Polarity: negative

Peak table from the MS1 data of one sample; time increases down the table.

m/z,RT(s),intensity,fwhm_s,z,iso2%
160.957,129,5.5e3,121,-,-
160.957,201,5.1e3,90,-,-
226.966,281,5.6e3,10,-,-
576.065,282,1.6e4,18,1,29
568.909,282,1.6e4,16,1,51
454.928,282,1.5e4,18,1,-
656.893,282,8.8e3,16,-,-
542.911,282,6.8e3,16,-,-
573.874,282,5.6e3,16,-,-
572.874,282,5.5e3,16,-,-
376.911,282,5.3e3,16,-,-
658.891,282,4.6e3,13,-,-
636.898,282,4.5e3,8,-,-
426.932,282,3.3e3,8,-,-
560.905,283,2.1e4,16,1,109
682.890,283,1.7e4,16,-,-
684.888,283,1.5e4,15,1,-
683.892,283,1.3e4,16,-,-
790.867,283,1.2e4,15,1,53
654.896,283,1.2e4,15,-,-
540.913,283,1.1e4,18,-,-
655.896,283,1.0e4,16,-,-
690.046,283,9.6e3,18,-,-
770.875,283,9.6e3,8,-,-
798.872,283,9.5e3,11,-,-
768.877,283,8.9e3,12,-,-
754.830,283,8.0e3,12,-,-
450.918,283,7.7e3,18,-,-
504.898,283,7.5e3,16,-,-
797.873,283,7.5e3,12,-,-
541.914,283,6.5e3,16,-,-
505.899,283,5.4e3,16,-,-
772.874,283,5.3e3,12,-,-
574.872,283,4.2e3,8,-,-
688.852,283,4.1e3,14,-,-
800.869,283,4.0e3,12,-,-
736.868,283,3.4e3,18,-,-
676.883,285,2.4e4,16,1,48
675.888,285,2.2e4,12,-,-
731.383,285,2.0e4,8,1,-
762.870,285,1.2e4,15,1,-
761.874,285,9.6e3,9,-,-
706.885,285,8.7e3,8,-,-
904.850,285,8.6e3,12,1,75
262.930,285,8.5e3,15,-,-
769.878,285,8.3e3,15,-,-
564.898,285,8.1e3,16,-,-
755.831,285,8.1e3,15,-,-
557.911,285,6.9e3,7,-,-
490.892,285,6.9e3,16,-,-
649.893,285,6.1e3,16,2,-
307.452,285,5.9e3,9,-,-
648.888,285,5.8e3,16,-,-
692.044,285,5.6e3,16,-,-
804.027,285,4.9e3,16,-,-
498.942,285,3.7e3,6,-,-
446.924,286,2.6e4,21,1,103
558.912,286,2.4e4,9,2,-
842.865,286,2.4e4,11,-,-
672.893,286,2.2e4,9,2,-
730.384,286,2.0e4,8,-,-
703.886,286,1.9e4,11,1,39
786.875,286,1.8e4,9,2,-
136.480,286,1.5e4,12,-,-
816.869,286,1.5e4,11,-,-
390.935,286,1.4e4,11,-,-
1072.829,286,1.2e4,8,1,109
672.393,286,1.2e4,7,-,-
615.402,286,1.1e4,9,-,-
756.828,286,9.7e3,12,1,52
558.412,286,9.7e3,9,-,-
794.862,286,9.4e3,12,2,-
959.348,286,9.0e3,7,1,58
657.895,286,8.7e3,12,-,-
1017.838,286,7.8e3,5,-,-
707.887,286,7.3e3,11,1,-
647.892,286,6.8e3,12,-,-
671.893,286,6.7e3,7,-,-
244.964,286,6.2e3,12,-,-
912.852,286,6.0e3,12,1,-
773.875,286,5.8e3,11,2,-
166.975,286,5.8e3,8,-,-
821.867,286,5.6e3,9,-,-
378.909,286,5.5e3,12,-,-
958.348,286,5.4e3,7,-,-
1045.831,286,4.5e3,9,-,-
251.460,286,4.4e3,9,-,-
137.479,286,4.1e3,9,-,-
765.870,286,3.9e3,16,-,-
958.846,287,2.6e4,9,1,72
158.979,287,2.5e4,16,-,-
616.402,287,2.2e4,9,1,25
700.888,287,1.9e4,11,-,-
559.912,287,1.9e4,11,2,-
474.923,287,1.8e4,12,1,22
473.927,287,1.7e4,12,-,-
701.889,287,1.5e4,11,-,-
789.871,287,1.5e4,11,-,-
729.383,287,1.3e4,8,-,-
845.365,287,1.2e4,8,1,26
